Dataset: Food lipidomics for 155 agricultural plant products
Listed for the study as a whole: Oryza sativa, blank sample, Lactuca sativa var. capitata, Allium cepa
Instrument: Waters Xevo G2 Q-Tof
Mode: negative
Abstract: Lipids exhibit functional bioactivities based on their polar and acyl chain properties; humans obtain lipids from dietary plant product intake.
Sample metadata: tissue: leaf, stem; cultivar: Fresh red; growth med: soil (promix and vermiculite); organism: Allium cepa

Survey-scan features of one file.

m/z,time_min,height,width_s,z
428.6298,9.97,2.5e2,2,-
669.4431,9.97,7.4e2,12,-
144.8829,9.98,6.9e2,2,-
696.4835,9.98,3.1e2,2,-
169.8811,9.98,2.1e2,4,-
320.7195,9.98,4.7e2,2,-
124.0508,9.98,3.5e2,1,-
672.4729,9.99,6.5e2,2,-
187.9432,9.99,5.9e2,2,-
938.5345,9.99,3.6e2,4,-
693.4381,9.99,3.5e2,2,-
123.0563,9.99,2.4e2,5,-
101.9335,10.00,3.9e2,1,-
793.4303,10.00,2.7e2,2,-
142.8825,10.01,4.5e2,5,-
106.0423,10.01,2.9e2,3,-
123.0602,10.01,2.1e2,3,-
144.8794,10.01,6.2e2,6,-
197.8063,10.02,5.7e2,3,-
952.5089,10.02,2.5e2,3,-
282.9252,10.02,2.0e2,1,-
201.9536,10.03,3.3e2,1,-
324.7136,10.03,3.2e2,2,-
485.2788,10.03,2.2e2,3,-
322.7130,10.04,4.9e2,5,-
693.4436,10.04,4.2e2,2,-
195.8129,10.04,3.2e2,5,-
843.5919,10.04,2.2e2,1,-
485.2847,10.05,2.8e2,2,-
148.0515,10.05,2.3e2,3,-
221.8501,10.06,5.4e2,2,-
938.5254,10.06,2.0e2,2,-
939.5347,10.06,6.4e2,2,-
696.4617,10.06,2.5e2,4,-
123.0612,10.06,2.0e2,2,-
672.4625,10.06,6.7e2,3,-
696.4713,10.07,4.0e2,6,-
182.8378,10.07,2.0e2,5,-
670.4551,10.08,4.3e2,4,-
694.4530,10.08,2.5e2,2,-
952.5099,10.08,2.0e2,4,-
695.4661,10.09,8.4e2,8,-
162.8919,10.09,5.4e2,2,-
199.8053,10.09,2.6e2,2,-
257.8242,10.09,2.2e2,2,-
261.8927,10.09,2.1e2,2,-
199.8097,10.09,2.9e2,2,-
134.8951,10.10,2.0e2,2,-
938.5305,10.10,4.7e2,1,-
187.9443,10.10,2.7e2,2,-
698.4776,10.10,2.0e2,2,-
231.9307,10.11,2.0e2,2,-
148.0510,10.12,3.2e2,4,-
110.0351,10.13,2.9e2,2,-
157.9361,10.13,2.3e2,2,-
162.8402,10.13,2.2e2,2,-
695.4557,10.13,7.0e2,2,-
937.5349,10.14,5.8e2,2,-
123.0569,10.14,2.1e2,2,-
102.9299,10.14,3.5e2,2,-
691.4322,10.15,2.5e2,1,-
673.4822,10.16,3.5e2,2,-
187.9445,10.16,2.9e2,2,-
669.4516,10.17,8.2e2,5,-
197.8070,10.17,3.9e2,3,-
142.8811,10.18,5.3e2,1,-
159.9704,10.18,4.2e2,2,-
670.4464,10.18,3.2e2,3,-
199.8082,10.19,2.2e2,3,-
156.9804,10.19,5.7e2,2,-
669.4466,10.20,5.5e2,4,-
951.5169,10.20,4.0e2,2,-
112.9985,10.20,2.9e2,2,-
322.7166,10.20,3.5e2,3,-
123.0553,10.20,2.2e2,4,-
734.4714,10.20,2.2e2,2,-
157.9292,10.21,4.0e2,1,-
696.4700,10.22,2.8e2,5,-
139.0079,10.22,2.8e2,3,-
951.5082,10.23,2.4e2,1,-
187.9407,10.23,2.6e2,2,-
695.4629,10.23,8.3e2,8,-
127.0509,10.24,2.4e2,3,-
101.9322,10.24,4.4e2,2,-
106.0387,10.24,2.9e2,2,-
732.4368,10.24,2.5e2,1,-
672.4651,10.25,4.9e2,10,-
485.2874,10.25,3.9e2,2,-
136.0503,10.25,3.8e2,2,-
199.8023,10.25,2.5e2,4,-
226.8981,10.25,2.7e2,1,-
937.5347,10.26,5.5e2,4,-
257.8197,10.26,3.3e2,3,-
952.4956,10.26,3.3e2,2,-
107.0220,10.26,2.2e2,1,-
150.0648,10.26,2.0e2,2,-
693.4446,10.26,7.3e2,2,-
696.4700,10.26,4.5e2,1,-
939.5350,10.26,2.2e2,2,-
144.8818,10.27,6.3e2,8,-
322.7165,10.27,5.4e2,5,-
672.4744,10.27,3.8e2,3,-
130.0407,10.28,4.3e2,2,-
697.4737,10.28,2.2e2,2,-
324.7123,10.28,2.2e2,4,-
187.9430,10.28,3.8e2,2,-
669.4380,10.29,5.4e2,3,-
142.8802,10.29,4.3e2,3,-
695.4698,10.29,6.0e2,2,-
200.8580,10.29,2.1e2,1,-
669.4506,10.30,7.1e2,9,-
221.8402,10.30,2.7e2,2,-
110.0425,10.30,2.5e2,4,-
320.7212,10.30,2.6e2,3,-
226.8970,10.31,2.6e2,2,-
182.8362,10.31,2.5e2,3,-
197.8099,10.31,5.0e2,2,-
696.4608,10.32,2.6e2,2,-
162.8899,10.32,2.9e2,2,-
201.9533,10.32,2.2e2,3,-
134.0372,10.33,2.3e2,4,-
322.7125,10.33,3.8e2,4,-
150.0671,10.33,2.5e2,2,-
187.9389,10.33,2.1e2,3,-
320.7162,10.33,3.6e2,2,-
195.8060,10.33,3.6e2,4,-
697.4740,10.34,3.6e2,3,-
696.4700,10.34,3.8e2,3,-
937.5315,10.34,3.8e2,4,1
485.2814,10.34,2.6e2,3,-
109.0373,10.35,7.4e2,2,-
123.0569,10.35,2.8e2,4,-
324.7051,10.35,2.8e2,2,-
124.0512,10.35,3.7e2,1,-
159.9805,10.36,3.7e2,2,-
125.0342,10.36,2.2e2,1,-
670.4596,10.36,5.5e2,1,-
672.4763,10.37,5.4e2,3,-
106.0411,10.37,2.8e2,3,-
130.0394,10.37,2.1e2,2,-
696.4795,10.38,3.7e2,3,-
197.8078,10.39,6.0e2,2,-
324.7165,10.39,2.5e2,3,-
758.4697,10.40,2.0e2,2,-
101.9337,10.40,2.0e2,3,-
142.8813,10.42,4.3e2,3,-
187.9403,10.42,3.2e2,1,-
197.8096,10.43,5.5e2,4,-
485.2823,10.43,3.1e2,5,-
159.9755,10.43,2.8e2,4,-
106.0426,10.43,3.5e2,1,-
219.8456,10.44,3.7e2,2,-
691.4323,10.44,3.4e2,2,-
693.4420,10.45,3.0e2,3,-
137.0328,10.45,2.4e2,2,-
695.4687,10.45,6.8e2,7,-
144.8799,10.45,4.1e2,12,-
221.8451,10.45,4.0e2,2,-
107.0262,10.45,2.1e2,3,-
939.5175,10.45,2.0e2,2,-
199.8056,10.46,2.9e2,6,-
195.8084,10.46,5.1e2,1,-
124.0492,10.46,2.5e2,2,-
146.9668,10.47,3.0e2,2,-
937.5255,10.48,3.8e2,2,-
952.5082,10.48,2.8e2,2,-
322.7128,10.48,5.3e2,3,-
672.4690,10.48,4.0e2,2,-
146.9614,10.49,4.5e2,1,-
753.4164,10.49,2.1e2,1,-
669.4542,10.49,7.4e2,4,-
952.5212,10.49,3.0e2,4,-
951.4964,10.49,2.0e2,3,-
245.9436,10.50,2.0e2,2,-
123.0558,10.50,4.0e2,6,-
691.4321,10.50,3.1e2,1,-
162.8922,10.50,2.7e2,2,-
669.4431,10.50,7.2e2,2,-
670.4529,10.50,5.8e2,3,-
673.4709,10.50,3.7e2,3,-
127.0513,10.50,3.1e2,4,-
106.0376,10.50,2.1e2,2,-
322.7160,10.51,3.5e2,2,-
693.4484,10.51,3.4e2,3,-
219.8430,10.53,4.4e2,3,-
696.4630,10.54,3.9e2,1,-
697.4878,10.54,3.0e2,2,-
136.0544,10.55,3.2e2,2,-
150.0705,10.55,2.6e2,2,-
199.8070,10.55,2.0e2,3,-
162.8946,10.55,2.5e2,1,-
951.5140,10.55,2.1e2,1,1
672.4650,10.56,3.4e2,4,-
324.7150,10.56,2.7e2,2,-
123.0524,10.56,2.5e2,4,-
324.9621,10.56,2.1e2,2,-
142.8794,10.57,4.4e2,1,-
322.7129,10.57,3.7e2,1,-
127.0491,10.57,2.9e2,2,-
696.4799,10.57,2.7e2,2,-
